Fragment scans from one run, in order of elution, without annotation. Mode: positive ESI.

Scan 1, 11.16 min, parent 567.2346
567.241[100];195.039[24];133.068[2];116.965[3];105.071[3]

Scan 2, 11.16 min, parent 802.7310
802.732[100];703.676[8];701.624[22];694.466[8];685.619[12];667.639[12];667.620[12];667.590[17];666.606[12];402.348[9];386.345[9];385.332[9];384.333[21];102.128[53]

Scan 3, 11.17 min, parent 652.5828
652.578[100];634.598[10];634.577[42];634.549[5];595.382[10];523.479[32];353.142[22]

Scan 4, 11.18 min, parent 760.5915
760.582[5];724.605[23];701.615[67];683.603[25];665.595[100];401.350[36];384.324[32]

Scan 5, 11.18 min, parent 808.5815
808.574[59];791.527[16];760.640[7];749.507[14];723.599[100];665.597[22];665.566[6];625.504[6];401.368[11];401.341[16];384.341[7];384.320[15];146.984[6]

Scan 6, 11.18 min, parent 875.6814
723.619[6];681.693[12];681.656[100];681.617[33];663.661[8];663.624[8];663.488[12];645.638[79];645.615[30];381.400[6];195.041[18];195.031[4]

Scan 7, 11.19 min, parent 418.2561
418.257[35];401.221[43];401.204[14];329.157[12];201.114[100];183.098[36];129.055[66];111.044[42];101.061[18];83.052[19];55.058[15];46.068[43]

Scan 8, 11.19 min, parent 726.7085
681.650[45];681.625[18];663.642[30];649.629[4];645.674[9];645.629[100];381.383[37];364.353[6];100.113[4]

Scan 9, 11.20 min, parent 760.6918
760.680[16];701.616[60];683.608[22];665.597[100];401.352[34];384.326[33];355.301[4];184.074[4]

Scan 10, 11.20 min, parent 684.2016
684.204[100];666.609[5];489.058[4];429.089[76];400.987[8];355.070[38];341.018[64];295.107[4];281.051[14];267.002[8];221.085[20];207.034[10];147.066[9];73.048[7]

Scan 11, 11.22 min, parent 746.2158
701.618[54];683.601[21];669.625[5];665.594[100];401.353[29];384.327[29]

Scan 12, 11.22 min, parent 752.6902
738.572[23];735.691[15];735.670[60];735.624[53];717.632[100];693.694[73];675.676[68];647.650[21];645.609[28];425.372[66];380.368[16];293.272[14];115.089[19];70.067[27]

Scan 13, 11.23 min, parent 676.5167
676.511[100];659.582[10];641.593[45];641.565[6];360.311[5];359.315[16];358.300[5];296.199[4];150.075[3];136.060[43]

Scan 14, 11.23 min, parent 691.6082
673.635[27];606.539[100];551.508[8];536.501[16];136.059[16];89.063[7]

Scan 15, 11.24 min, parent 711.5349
711.538[100];693.615[3];691.578[4];675.689[5];666.658[58];665.653[3];648.647[54];647.646[5];384.404[11];383.380[3];382.387[9];381.387[5];365.367[5];100.112[5]

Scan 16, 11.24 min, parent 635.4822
618.478[100];618.454[39];600.470[32];600.451[85];378.274[17];358.311[38];358.299[16];352.262[27];334.240[45];249.191[9];177.110[12]

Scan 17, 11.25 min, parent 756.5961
756.593[20];738.666[8];738.614[47];738.579[100];697.662[8];683.663[6];576.543[50];576.513[9];560.549[13];558.526[51];396.343[10];276.272[56];259.239[14];97.103[11]

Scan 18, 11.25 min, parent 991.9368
991.934[100];973.966[9];973.920[4];955.912[15];691.672[9];673.670[14];673.648[21];646.629[7];645.634[19];645.607[10];560.570[5];381.396[7];364.366[7];276.265[8]

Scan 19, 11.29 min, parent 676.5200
659.602[32];659.576[22];658.506[38];641.588[100];641.559[34];613.560[24];395.180[34];376.331[34];360.321[19];359.315[23];358.320[19];283.263[25];269.243[28];136.061[90]

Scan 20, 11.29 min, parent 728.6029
710.593[30];683.652[76];683.594[27];669.631[33];665.646[34];665.606[100];665.581[90];647.652[26];647.630[82];401.354[38];386.338[43];384.330[60];383.395[26];382.381[38]

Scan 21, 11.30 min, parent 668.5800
650.651[34];650.622[19];650.573[100];650.555[13];650.535[40];498.415[17];403.371[9];402.361[21];401.349[9];387.347[22];386.339[9];384.333[15];294.242[8];288.200[8]

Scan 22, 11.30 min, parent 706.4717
706.475[100];689.305[50];671.627[27];653.580[13];624.468[13];565.510[6];551.484[23];509.500[52];406.390[8];387.342[8];385.323[15];299.255[29];247.211[6];169.050[7]

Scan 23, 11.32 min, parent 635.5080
635.516[14];618.475[100];600.472[35];600.445[6];352.261[10];334.242[20];177.108[4]

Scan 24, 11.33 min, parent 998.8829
981.909[22];981.878[71];981.840[40];701.621[9];683.615[9];683.598[11];681.586[26];665.592[100];663.558[12];401.361[28];401.342[14];384.325[95];355.295[35];117.071[8]

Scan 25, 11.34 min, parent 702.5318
685.622[17];684.611[20];667.612[49];666.599[100];403.368[7];402.356[23];401.353[24];386.343[20];385.330[30];384.326[34];355.299[5]

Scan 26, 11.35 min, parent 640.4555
640.460[100];622.596[19];622.560[2];622.451[25];622.426[4];605.482[13];542.478[6];402.351[4];374.231[9];356.224[5];309.240[2];306.242[17];283.268[5];237.219[3]

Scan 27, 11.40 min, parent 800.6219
741.688[4];723.675[11];701.615[43];683.610[18];683.583[6];665.597[100];603.540[25];523.471[21];442.404[5];401.351[24];384.328[21];339.291[20];184.076[4];100.111[6]

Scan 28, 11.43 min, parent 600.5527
600.553[48];582.541[100];564.557[13];282.289[14];282.277[5];264.258[7];109.100[4];60.047[6]

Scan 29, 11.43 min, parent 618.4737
618.465[52];601.334[15];601.310[6];600.461[100];352.260[26];334.244[14];291.246[6];283.256[39];255.231[8];201.111[11];191.143[7]

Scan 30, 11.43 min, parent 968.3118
968.298[100];668.616[60];667.626[34];667.612[34];667.586[45];666.605[68];665.588[57];446.129[68];429.087[30];401.358[64];386.341[32];371.109[45];357.075[28];355.077[80]

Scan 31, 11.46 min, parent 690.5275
690.529[100];673.477[1];655.580[2];637.576[2];637.553[5];636.560[1];632.584[1];605.508[3];549.536[2];388.344[1];355.299[2];150.077[15];97.106[1];89.061[1]

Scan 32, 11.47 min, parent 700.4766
683.605[31];682.620[7];665.595[100];664.583[11];615.493[11];537.486[7];401.352[31];386.340[5];384.329[40];355.296[4]

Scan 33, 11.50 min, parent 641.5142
641.505[100];623.443[5];363.277[2];358.315[13];330.174[6];306.230[8];195.044[1]

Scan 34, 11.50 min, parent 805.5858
805.596[100];523.324[23];384.327[5];283.014[8];102.130[2]

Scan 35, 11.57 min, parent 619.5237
619.521[100];601.465[16];416.392[66];381.291[11];379.179[3];378.261[3];374.348[38];339.246[3];335.252[5];334.246[7];332.298[50];109.104[3]

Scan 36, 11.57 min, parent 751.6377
751.628[100];734.626[2];734.544[2];579.544[1];563.495[3];423.380[1];332.286[5]

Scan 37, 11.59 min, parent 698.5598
680.629[8];663.580[5];662.624[14];619.516[100];618.543[13];509.493[23];416.389[51];381.286[4];374.340[19];332.296[17];80.051[5]

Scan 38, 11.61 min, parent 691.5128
691.512[100];674.483[5];550.547[4];356.302[7];151.061[100]

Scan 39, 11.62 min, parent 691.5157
691.514[74];606.576[5];151.062[100]

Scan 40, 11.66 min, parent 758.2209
758.220[100];503.107[26];429.091[19];415.037[14];355.070[14];341.019[25];326.969[5];281.052[53];267.000[3];221.085[10];207.033[5];147.066[8];73.049[3]

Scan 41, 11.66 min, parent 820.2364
685.632[26];685.599[17];667.605[65];665.595[34];415.029[53];401.350[17];384.336[21];359.019[12];355.069[12];341.012[44];326.965[26];281.055[100];147.063[32];80.052[58]

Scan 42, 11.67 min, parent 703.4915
703.494[4];686.623[27];685.612[20];668.616[79];667.602[100];640.585[5];404.371[7];403.362[18];402.356[24];401.351[13];387.344[20];386.335[32];385.330[36];384.327[18]

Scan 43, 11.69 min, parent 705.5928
705.596[100];688.653[6];688.633[7];688.513[4];670.631[15];670.601[4];669.608[18];576.508[11];405.365[6];403.361[4];387.339[8];386.339[8];386.323[4];385.327[5]

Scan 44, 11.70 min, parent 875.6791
875.684[24];681.652[100];663.660[12];663.635[8];645.623[68];381.387[8];195.037[13]

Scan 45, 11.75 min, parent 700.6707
700.664[12];683.604[24];682.601[6];665.594[100];664.596[9];641.636[5];641.587[29];401.347[31];386.336[17];384.325[46];375.344[8];358.307[12];355.299[5];105.071[4]

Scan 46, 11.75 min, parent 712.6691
712.662[100];695.591[12];681.660[16];667.677[30];667.636[60];667.599[40];649.659[40];648.640[12];645.619[32];523.507[27];401.353[22];386.344[67];384.328[57];105.072[14]

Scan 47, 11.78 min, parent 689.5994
689.599[100];644.595[4];641.597[4];604.505[4];389.366[7];388.354[6];387.358[13];386.349[9];386.332[18];375.330[3];361.315[2];358.306[31];107.090[2];105.072[6]

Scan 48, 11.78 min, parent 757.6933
757.703[44];689.588[8];503.116[16];503.094[19];429.088[54];415.035[23];386.340[8];355.074[45];341.019[64];326.958[15];281.052[100];221.087[20];207.033[19];147.066[26]

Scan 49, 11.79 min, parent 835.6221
835.628[70];723.626[4];664.590[6];575.520[15];195.034[100];116.969[11]

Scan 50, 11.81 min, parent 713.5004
695.645[100];668.618[58];484.471[58];466.461[70];431.402[17];414.387[12];414.372[29];402.358[11];401.356[17];387.345[16];386.342[20];385.327[11];384.333[22];384.304[10]

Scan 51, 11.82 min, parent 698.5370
698.542[22];681.608[7];680.627[34];663.577[13];662.637[9];639.639[9];618.534[100];551.508[12];509.491[89];453.362[9];439.339[7];386.337[10];369.123[9];355.371[14]

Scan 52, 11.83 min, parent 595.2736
595.267[100];163.082[4]

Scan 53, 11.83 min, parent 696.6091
696.607[100];678.638[16];678.616[80];678.590[19];647.674[39];647.620[21];637.597[49];623.648[15];619.610[46];597.535[15];466.464[71];415.370[13];355.372[41];299.264[32]

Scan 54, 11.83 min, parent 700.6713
700.665[41];683.605[29];682.625[6];665.596[100];664.602[5];641.595[49];403.370[18];401.349[39];386.342[35];384.323[26];375.338[13];358.310[26];355.301[12];105.071[5]

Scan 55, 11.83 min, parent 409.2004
409.201[100];182.085[15];181.087[26];149.020[7];145.069[2];134.077[8];133.063[13];122.064[5];108.057[6];107.052[16];89.060[4]

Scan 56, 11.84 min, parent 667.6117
667.616[100];649.672[24];649.646[81];622.645[19];622.622[52];403.368[20];401.350[33];386.342[60];384.405[12];384.325[28];383.399[20];382.388[15];105.070[14];100.115[12]

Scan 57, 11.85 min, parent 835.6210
835.624[42];723.603[12];723.576[7];689.683[5];689.612[42];689.583[16];575.502[9];401.344[7];195.035[100];116.970[5]

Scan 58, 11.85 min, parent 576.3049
576.313[46];187.089[26];133.082[100];73.029[74]

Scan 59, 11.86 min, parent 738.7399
738.744[26];693.712[11];693.662[7];675.678[14];665.646[63];647.640[100];549.505[35];549.476[29];383.409[20];195.037[8];74.098[8]

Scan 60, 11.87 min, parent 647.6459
647.638[100];588.554[3];383.399[23];381.387[14];381.370[7];366.378[8];364.347[4];133.067[2];100.113[7]

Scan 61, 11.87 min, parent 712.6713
681.626[5];667.612[100];645.623[6];466.466[20];401.356[19];386.355[6];386.335[30];384.341[10];384.320[26];383.401[7];131.090[5];100.117[6]

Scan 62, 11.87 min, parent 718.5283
701.615[48];683.605[18];665.597[100];401.353[35];384.325[40];355.299[4]

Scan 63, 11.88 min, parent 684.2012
684.199[33];667.613[100];666.594[19];648.642[13];648.612[6];429.083[14];403.367[22];402.365[7];401.351[18];386.342[52];385.325[6];384.325[26];355.067[12];341.016[19]

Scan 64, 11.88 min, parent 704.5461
704.537[100];687.628[24];669.618[70];668.608[37];641.600[11];575.490[7];404.364[8];403.351[11];402.358[14];388.354[7];387.345[15];386.338[16];385.340[10];164.095[34]

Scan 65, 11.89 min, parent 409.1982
409.197[100];215.254[2];182.093[8];181.092[6];148.087[10];134.069[3];133.066[20];122.071[2];107.054[9];101.059[1]

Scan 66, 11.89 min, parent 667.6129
667.611[100];649.650[80];622.640[30];621.620[8];403.368[20];401.355[16];386.369[11];386.339[64];384.414[17];384.325[31];383.394[12];382.390[7];131.085[6];105.071[6]

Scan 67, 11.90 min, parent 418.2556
401.212[100];311.154[6];255.157[20];201.114[99];183.106[43];129.056[37];119.049[8];111.045[58];101.059[21];83.050[10];46.069[50]

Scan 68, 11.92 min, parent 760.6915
760.684[13];723.601[67];701.647[8];701.611[44];683.608[14];665.596[100];401.350[32];384.325[36];367.305[4]

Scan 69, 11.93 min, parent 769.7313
751.708[100];701.643[31];665.603[8];487.467[5];487.443[11];470.437[25];401.352[17];384.328[33];355.287[6];105.067[4];102.130[5];100.112[4]

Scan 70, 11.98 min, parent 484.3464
484.351[38];467.375[56];467.350[100];467.325[25];467.311[38];177.112[54];133.086[60];133.079[20];101.058[64];89.062[68];85.105[32];80.053[23];60.082[4];45.036[23]

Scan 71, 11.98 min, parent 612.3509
594.553[100];577.543[36];577.525[54];357.073[60];357.049[32];356.062[28];355.071[70];327.286[34];313.276[43];267.001[37];221.086[50];193.087[39];163.075[71];133.062[39]

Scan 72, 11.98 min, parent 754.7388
681.672[37];681.648[100];663.629[56];645.639[59];645.609[8];381.391[20];74.099[11]

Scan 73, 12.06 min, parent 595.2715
595.273[100];577.612[4];577.586[4];577.565[10];559.558[3];338.340[4];321.327[4];60.083[2]

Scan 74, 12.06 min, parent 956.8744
939.883[31];939.835[100];921.829[9];639.601[18];639.567[71];401.346[11];384.324[8];375.341[10];358.300[12]

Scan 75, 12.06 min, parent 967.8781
967.883[100];949.850[59];667.621[59];667.582[21];665.607[54];665.582[10];665.554[6];403.356[17];402.354[11];401.350[38];386.330[11];385.333[11];384.316[13];384.301[7]

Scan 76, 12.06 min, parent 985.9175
968.892[58];968.861[41];967.849[43];949.872[23];940.889[23];940.832[59];668.597[48];667.620[40];666.597[100];665.589[36];640.560[29];403.355[20];402.361[46];385.331[26]

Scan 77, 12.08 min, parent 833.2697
504.101[10];430.091[14];429.090[11];416.039[13];356.068[78];355.069[100];342.017[11];341.021[10];282.052[28];281.052[44];267.003[9];222.086[12];221.085[20];147.066[10]

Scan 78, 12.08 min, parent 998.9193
998.914[55];981.859[17];939.888[21];939.844[66];939.787[6];921.816[14];663.588[14];639.579[100];639.542[8];401.348[23];384.336[22];375.338[21];358.318[8];355.075[6]

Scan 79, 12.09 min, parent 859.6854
723.605[29];723.571[23];665.653[100];656.552[12];647.667[61];647.637[75];469.238[7];381.391[21];195.036[28];159.159[10];158.161[19];116.967[7]

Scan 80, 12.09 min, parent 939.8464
939.834[84];921.867[6];921.823[7];639.580[100];401.351[15];384.330[9];375.331[14];358.311[17]

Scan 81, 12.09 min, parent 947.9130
947.905[100];929.867[6];663.663[3];647.677[3];647.644[41];645.633[33];645.605[5];639.625[5];639.590[6];639.571[5];639.559[5];401.345[4];384.332[4];375.337[17]

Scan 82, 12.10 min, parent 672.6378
672.634[10];655.663[8];655.616[100];655.582[8];389.353[23];386.348[8];372.323[41];358.319[9];105.076[6]

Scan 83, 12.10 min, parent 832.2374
832.240[100];503.103[11];429.104[3];429.085[7];415.032[6];400.986[4];355.070[67];341.019[11];326.964[4];281.051[26];266.996[4];221.084[18];207.031[6];147.064[4]

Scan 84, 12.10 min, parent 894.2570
832.246[7];832.206[22];415.041[21];400.975[15];355.091[14];355.068[94];281.048[21];121.060[6];80.051[100]

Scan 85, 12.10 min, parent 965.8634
947.914[6];947.865[26];929.876[11];920.902[14];920.865[11];920.850[7];919.852[5];665.645[6];665.599[100];647.647[6];646.633[33];401.353[26];384.331[24]

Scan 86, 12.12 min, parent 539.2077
539.216[100];522.149[30];506.113[52];418.042[10];418.028[24];328.963[17];284.045[13];283.051[34];282.054[38];281.053[11];148.067[17];147.068[19];123.941[6];73.048[9]

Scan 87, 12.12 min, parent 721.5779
704.646[100];704.607[80];686.658[24];686.603[79];668.648[47];668.618[23];668.606[62];668.594[23];403.364[36];402.345[67];386.327[56];385.333[12];384.341[41];356.306[11]

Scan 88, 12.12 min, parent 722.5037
722.496[100];705.627[63];705.491[54];705.468[15];704.623[15];669.593[52];663.635[22];663.450[26];607.372[41];551.334[34];402.343[17];385.329[17];247.208[14];89.059[17]

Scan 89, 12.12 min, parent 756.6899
756.684[85];723.598[37];721.592[37];697.625[72];683.630[58];665.619[35];657.576[70];647.643[100];639.596[60];639.559[26];483.353[38];401.352[27];100.110[32];74.098[25]

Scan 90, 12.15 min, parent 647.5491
647.548[100];611.477[11];444.417[61];402.382[5];402.370[32];381.376[9];381.283[6];364.350[4];360.326[59];257.144[5]

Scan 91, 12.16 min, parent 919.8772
901.854[7];620.600[5];619.608[100];381.382[11];355.364[4]

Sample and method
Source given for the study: unidentified soil organisms
MS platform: TripleTOF 5600
Sample: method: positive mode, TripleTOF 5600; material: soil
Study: Nitrogen deposition soil samples
MassIVE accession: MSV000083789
